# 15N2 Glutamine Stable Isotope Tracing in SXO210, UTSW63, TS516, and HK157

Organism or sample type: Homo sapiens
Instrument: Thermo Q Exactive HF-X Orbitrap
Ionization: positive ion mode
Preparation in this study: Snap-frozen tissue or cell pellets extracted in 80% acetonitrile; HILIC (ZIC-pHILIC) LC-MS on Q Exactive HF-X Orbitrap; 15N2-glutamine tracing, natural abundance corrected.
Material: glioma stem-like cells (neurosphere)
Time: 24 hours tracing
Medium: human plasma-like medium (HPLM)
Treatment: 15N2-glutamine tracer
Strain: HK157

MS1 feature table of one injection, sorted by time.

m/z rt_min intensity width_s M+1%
279.973 6.89 3.8e4 5 -
324.021 6.89 2.7e4 7 -
91.054 6.90 2.5e5 37 9
226.044 6.90 2.0e5 8 -
147.043 6.90 6.1e4 8 -
264.000 6.90 5.6e4 6 -
121.064 6.90 3.4e4 5 -
308.046 6.90 2.8e4 5 -
165.054 6.92 3.5e5 8 -
123.044 6.92 2.0e5 8 -
242.018 6.92 1.4e5 8 -
119.049 6.92 1.0e5 7 -
95.049 6.92 6.5e4 11 -
248.026 6.92 4.5e4 5 -
185.021 6.92 3.0e4 9 -
270.020 6.92 2.1e4 15 -
341.016 6.94 2.3e4 12 -
189.073 6.96 2.4e4 16 -
144.931 6.96 2.3e4 6 -
166.107 7.00 1.9e5 25 -
147.076 7.00 8.6e4 13 -
159.076 7.00 2.4e4 11 -
320.872 7.04 6.1e4 37 -
139.914 7.04 6.1e4 13 -
518.898 7.04 2.4e4 9 -
107.966 7.06 1.2e5 22 -
127.050 7.06 2.9e4 9 -
194.047 7.06 2.9e4 12 -
304.898 7.08 7.6e4 25 -
174.032 7.08 5.2e4 18 -
123.940 7.10 6.8e4 22 -
118.088 7.10 2.3e4 7 -
198.973 7.12 2.5e5 6 -
214.947 7.12 1.9e5 6 -
155.010 7.12 1.7e5 6 -
147.076 7.12 5.5e4 6 -
98.984 7.12 5.4e4 6 -
322.909 7.12 4.5e4 39 -
230.921 7.12 4.2e4 5 -
272.906 7.12 2.5e4 6 -
176.992 7.14 5.1e4 5 -
194.102 7.14 2.4e4 7 -
269.017 7.18 2.0e5 15 -
198.105 7.18 8.1e4 9 -
225.042 7.18 4.5e4 12 -
130.086 7.18 4.2e4 12 -
180.086 7.18 4.1e4 14 -
93.021 7.18 3.4e4 18 -
72.081 7.20 9.6e4 10 -
343.003 7.20 7.6e4 7 -
172.152 7.20 7.1e4 10 -
197.359 7.20 5.9e4 5 -
298.047 7.20 4.9e4 9 -
124.039 7.20 4.8e4 9 -
321.992 7.20 4.2e4 8 -
317.981 7.20 4.2e4 8 -
493.062 7.20 4.2e4 7 -
336.003 7.20 3.9e4 9 -
213.159 7.20 3.6e4 10 -
77.620 7.20 3.2e4 8 -
302.007 7.20 3.1e4 7 -
195.122 7.20 2.8e4 20 -
197.706 7.20 2.7e4 7 -
278.902 7.20 2.7e4 22 -
72.044 7.20 2.2e4 32 -
264.034 7.22 3.0e5 7 -
439.132 7.22 2.1e5 7 -
461.114 7.22 2.0e5 5 -
273.999 7.22 1.9e5 8 -
271.142 7.22 1.8e5 9 -
224.839 7.22 1.7e5 6 -
477.088 7.22 1.7e5 6 -
261.096 7.22 1.3e5 7 -
295.981 7.22 1.2e5 9 -
408.118 7.22 1.1e5 8 -
455.107 7.22 1.1e5 7 -
278.028 7.22 8.7e4 6 -
446.074 7.22 7.7e4 6 -
221.041 7.22 7.7e4 8 -
327.029 7.22 6.5e4 6 -
223.080 7.22 6.2e4 7 -
170.096 7.22 5.9e4 22 -
331.958 7.22 5.6e4 8 -
138.066 7.22 4.8e4 8 -
72.081 7.22 4.8e4 9 -
198.822 7.22 4.5e4 12 -
433.125 7.22 4.4e4 5 -
102.055 7.22 4.3e4 25 -
190.107 7.22 4.2e4 9 -
208.117 7.22 4.1e4 19 -
439.976 7.22 3.6e4 6 -
331.044 7.22 3.4e4 19 -
206.066 7.22 3.3e4 12 -
346.996 7.22 3.3e4 12 -
274.273 7.22 3.2e4 16 -
297.081 7.22 3.1e4 13 -
212.838 7.22 3.0e4 9 -
77.631 7.22 2.9e4 8 -
77.575 7.22 2.6e4 9 -
98.919 7.22 2.5e4 19 -
322.076 7.22 2.3e4 18 -
199.085 7.24 1.8e5 7 -
276.065 7.24 1.8e5 8 -
315.984 7.24 1.3e5 8 -
224.841 7.24 1.0e5 10 -
213.097 7.24 8.9e4 20 -
786.161 7.24 7.1e4 7 -
258.133 7.24 7.1e4 6 -
424.092 7.24 5.8e4 6 -
337.966 7.24 5.8e4 7 -
269.127 7.24 4.6e4 9 -
252.048 7.24 4.6e4 10 -
373.942 7.24 4.5e4 7 -
300.860 7.24 4.3e4 8 -
184.062 7.24 4.2e4 9 -
235.080 7.24 4.1e4 3 -
282.118 7.24 3.9e4 10 -
270.147 7.24 3.8e4 9 -
268.131 7.24 3.5e4 13 -
465.142 7.24 3.5e4 23 -
385.127 7.24 3.3e4 7 -
101.109 7.24 2.6e4 8 -
159.112 7.24 2.4e4 30 -
300.010 7.26 1.0e5 8 -
210.133 7.26 6.2e4 9 -
210.078 7.26 4.9e4 12 -
178.035 7.26 3.0e4 12 -
213.122 7.26 2.3e4 10 -
328.160 7.26 2.2e4 8 -
113.107 7.28 2.4e5 19 -
239.094 7.28 1.3e5 44 -
237.115 7.28 5.4e4 15 -
166.053 7.28 4.3e4 5 -
139.111 7.28 4.2e4 12 -
160.107 7.28 4.0e4 9 -
139.914 7.28 3.6e4 9 -
314.145 7.30 3.3e4 7 -
109.076 7.30 2.6e4 8 -
106.086 7.30 2.4e4 8 -
290.109 7.32 5.2e4 15 -
165.930 7.32 3.4e4 9 -
129.065 7.32 3.2e4 9 -
73.076 7.32 2.4e4 8 -
263.060 7.32 2.3e4 5 -
203.052 7.33 7.4e4 11 -
187.126 7.33 2.6e4 8 -
244.932 7.33 2.4e4 8 -
128.953 7.35 2.3e5 8 -
82.945 7.35 1.5e5 14 -
155.080 7.35 1.5e5 11 -
338.883 7.35 6.9e4 32 -
114.893 7.35 6.5e4 12 -
422.957 7.35 5.4e4 11 -
76.039 7.35 4.8e4 27 -
329.007 7.35 4.3e4 16 -
219.026 7.35 2.6e4 16 -
98.918 7.37 1.7e5 19 -
119.104 7.37 1.3e5 14 -
133.982 7.37 1.1e5 13 -
170.032 7.37 1.1e5 4 -
202.037 7.37 9.0e4 6 -
172.975 7.37 2.3e4 30 -
114.892 7.39 1.2e5 14 -
372.100 7.39 3.2e4 8 -
154.085 7.39 3.1e4 5 -
424.994 7.39 2.5e4 8 -
165.050 7.41 2.4e5 17 -
114.055 7.41 6.6e4 6 -
149.956 7.41 5.9e4 15 -
344.980 7.41 5.7e4 9 -
192.003 7.41 4.0e4 3 -
259.050 7.43 8.0e4 5 -
349.003 7.43 7.3e4 3 -
262.127 7.45 1.7e5 7 -
224.837 7.47 2.7e5 6 -
447.115 7.47 2.2e5 23 -
295.102 7.47 1.6e5 20 -
433.142 7.49 2.8e5 6 -
323.083 7.49 2.5e5 6 -
152.021 7.49 2.0e5 10 -
403.023 7.49 1.9e5 6 -
313.142 7.49 1.9e5 12 -
361.039 7.49 1.4e5 7 -
269.038 7.49 1.2e5 8 -
131.679 7.51 3.1e5 5 -
300.859 7.51 1.6e5 11 -
402.178 7.51 1.3e5 26 -
87.055 7.51 1.2e5 14 -
207.988 7.53 3.1e5 9 -
132.475 7.53 1.7e5 9 -
80.310 7.53 9.4e4 11 -
177.134 7.53 9.0e4 13 -
338.049 7.53 8.8e4 9 -
430.087 7.55 2.2e5 16 -
77.576 7.55 1.1e5 6 -
77.621 7.55 8.4e4 14 -
115.050 7.55 8.2e4 8 -
349.116 7.57 2.4e5 9 -
74.060 7.60 3.1e5 7 -
180.003 7.60 2.3e5 8 -
122.056 7.62 2.9e5 11 -
122.106 7.62 2.8e5 9 -
273.121 7.62 1.7e5 6 -
119.089 7.62 1.1e5 9 -
183.061 7.62 9.3e4 5 -
331.043 7.62 7.9e4 8 -
200.040 7.64 2.7e5 8 -
216.014 7.64 2.0e5 7 -
112.112 7.66 4.4e4 6 -
98.918 7.68 3.6e5 8 -
82.945 7.68 3.4e5 9 -
144.063 7.68 2.9e5 6 -
269.127 7.68 2.3e5 5 -
118.108 7.68 2.1e5 5 -
114.893 7.68 2.0e5 9 -
93.044 7.68 1.9e5 5 -
146.092 7.68 1.9e5 10 -
205.081 7.68 1.8e5 11 -
290.110 7.68 1.8e5 6 -
134.018 7.68 1.7e5 3 -
323.000 7.68 1.6e5 5 -
170.854 7.68 1.4e5 5 -
290.765 7.68 1.2e5 6 -
157.073 7.68 1.1e5 8 -
88.050 7.68 9.7e4 14 -
172.152 7.68 6.3e4 8 -
274.790 7.68 4.6e4 6 -
94.045 7.68 3.7e4 7 -
114.892 7.70 3.1e5 7 -
315.078 7.70 2.7e5 8 -
112.050 7.70 1.6e5 15 -
226.054 7.70 1.3e5 6 -
130.159 7.70 1.0e5 6 -
214.835 7.70 9.8e4 6 -
285.046 7.70 8.2e4 6 -
100.075 7.70 5.7e4 7 -
116.890 7.70 5.7e4 6 -
359.834 7.70 5.3e4 5 -
293.096 7.72 2.5e5 6 -
290.133 7.72 2.2e5 7 -
313.982 7.72 1.8e5 6 -
239.105 7.72 1.6e5 5 -
97.028 7.72 9.7e4 6 -
301.073 7.72 7.8e4 5 -
179.040 7.72 7.5e4 5 -
382.043 7.72 6.3e4 9 -
97.039 7.72 4.6e4 6 -
717.058 7.74 2.2e5 8 -
709.070 7.74 2.0e5 8 -
136.061 7.74 1.6e5 13 -
340.046 7.74 1.3e5 6 -
332.560 7.76 3.6e5 7 -
167.048 7.76 2.9e5 6 -
180.086 7.76 1.8e5 7 -
235.091 7.76 1.5e5 7 -
208.169 7.76 7.0e4 11 -
143.048 7.78 3.6e5 7 -
108.011 7.78 3.3e5 5 -
364.902 7.78 3.1e5 6 -
85.028 7.78 2.7e5 13 -
308.090 7.78 2.2e5 8 -
294.999 7.78 2.2e5 5 -
390.913 7.78 2.1e5 6 -
626.945 7.78 1.9e5 5 -
374.939 7.78 1.8e5 3 -
187.956 7.78 1.7e5 6 -
156.081 7.78 9.6e4 11 -
114.054 7.78 9.0e4 9 -
448.115 7.78 6.4e4 11 -
441.995 7.80 3.2e5 6 -
435.986 7.80 3.1e5 5 -
495.924 7.80 3.1e5 6 -
269.126 7.80 3.1e5 6 -
381.077 7.80 2.9e5 5 -
642.919 7.80 2.6e5 6 -
313.142 7.80 2.4e5 7 -
154.085 7.80 2.3e5 3 -
210.078 7.80 2.2e5 11 -
223.063 7.80 1.9e5 10 -
243.917 7.80 1.8e5 7 -
171.981 7.80 1.7e5 6 -
127.019 7.80 1.2e5 7 -
431.084 7.80 1.1e5 5 -
348.068 7.80 1.1e5 10 -
257.136 7.80 1.0e5 11 -
301.876 7.80 1.0e5 8 -
146.610 7.80 9.2e4 9 -
77.621 7.80 9.2e4 8 -
77.598 7.80 8.6e4 5 -
199.180 7.80 8.1e4 11 -
77.564 7.80 7.6e4 7 -
72.081 7.80 7.6e4 18 -
140.985 7.81 1.0e5 11 -
82.065 7.81 9.3e4 11 -
147.545 7.81 7.8e4 9 -
75.056 7.81 6.8e4 17 -
147.072 7.83 3.5e5 8 -
522.060 7.83 2.9e5 5 -
365.104 7.83 2.3e5 9 -
542.066 7.83 2.2e5 13 -
369.983 7.83 2.2e5 3 -
129.065 7.83 1.9e5 10 -
131.046 7.83 1.5e5 9 -
208.017 7.83 1.3e5 8 -
178.058 7.83 1.3e5 7 -
300.859 7.83 1.2e5 10 -
361.181 7.83 9.5e4 10 -
93.021 7.83 6.7e4 21 -
564.047 7.85 3.5e5 10 19
152.031 7.85 3.2e5 8 -
205.129 7.85 2.9e5 8 -
337.108 7.85 2.4e5 6 -
369.019 7.85 2.1e5 5 -
315.126 7.85 1.7e5 6 -
167.021 7.85 1.6e5 6 -
524.056 7.85 1.4e5 6 -
428.035 7.85 1.1e5 9 -
580.020 7.85 1.0e5 7 -
559.088 7.85 7.8e4 5 -
168.005 7.85 7.0e4 8 -
126.970 7.85 6.7e4 12 -
586.029 7.87 2.4e5 8 -
209.012 7.87 1.8e5 8 -
708.077 7.87 1.6e5 8 -
602.004 7.87 1.6e5 8 -
384.991 7.87 1.1e5 6 -
382.043 7.87 7.3e4 7 -
185.079 7.87 5.7e4 5 -
391.037 7.89 2.7e5 6 -
225.053 7.89 2.0e5 9 -
433.022 7.89 1.1e5 6 -
123.055 7.91 2.9e5 20 -
264.972 7.91 1.4e5 6 -
724.050 7.91 1.1e5 7 -
448.996 7.91 9.4e4 6 -
100.075 7.93 7.5e4 10 -
248.998 7.93 6.8e4 7 -
90.074 7.93 4.8e4 9 -
118.068 7.93 3.3e4 7 -
361.048 7.95 1.1e5 5 -
345.074 7.95 7.9e4 6 -
114.892 7.95 7.3e4 5 -
369.120 7.95 6.5e4 21 -
186.123 7.95 4.2e4 9 -
419.006 7.95 3.2e4 5 -
96.921 7.97 3.4e5 10 -
208.972 7.97 2.0e5 7 -
473.118 7.97 1.5e5 8 -
304.898 7.97 7.6e4 7 -
234.982 7.97 6.0e4 7 -
87.044 7.97 5.9e4 8 -
74.060 7.97 5.7e4 8 -
344.064 7.97 4.6e4 7 -
125.071 7.97 3.7e4 9 -
172.975 7.97 3.6e4 8 -
96.044 7.97 3.6e4 7 -
252.953 7.97 3.2e4 6 -
517.082 7.97 2.7e4 5 -
116.034 7.99 1.7e5 7 -
347.032 7.99 1.1e5 6 -
250.956 7.99 8.9e4 6 -
363.006 7.99 3.9e4 5 -
353.025 7.99 3.6e4 8 -
121.101 7.99 2.1e4 5 -
320.872 8.01 5.2e4 8 -
382.875 8.01 4.7e4 8 -
74.024 8.01 3.5e4 8 -
380.867 8.01 3.4e4 5 -
372.099 8.01 2.8e4 5 -
130.086 8.01 2.5e4 7 -
134.058 8.01 2.2e4 6 -
270.021 8.01 2.2e4 8 -
171.016 8.03 3.4e5 6 -
144.927 8.03 8.3e4 9 -
154.016 8.03 8.2e4 5 -
244.932 8.03 5.9e4 7 -
338.883 8.03 5.5e4 9 -
114.894 8.03 4.4e4 9 -
398.849 8.03 3.6e4 7 -
260.906 8.03 3.4e4 7 -
105.042 8.03 3.2e4 7 -
468.853 8.03 2.9e4 5 -
225.042 8.03 2.7e4 9 -
452.878 8.03 2.6e4 6 -
185.076 8.05 2.5e5 3 -
120.003 8.05 1.3e5 6 -
76.027 8.05 8.9e4 6 -
76.041 8.05 5.2e4 5 -
271.016 8.05 4.1e4 7 -
118.061 8.06 2.3e5 8 -
76.051 8.06 8.1e4 7 -
360.089 8.06 6.5e4 6 -
313.953 8.06 2.6e4 5 -
284.031 8.08 2.7e5 14 -
121.064 8.08 1.4e5 7 -
264.013 8.08 1.3e5 9 -
128.953 8.08 7.6e4 18 -
168.963 8.08 6.2e4 6 -
285.995 8.08 4.3e4 7 -
228.036 8.10 2.0e5 8 -
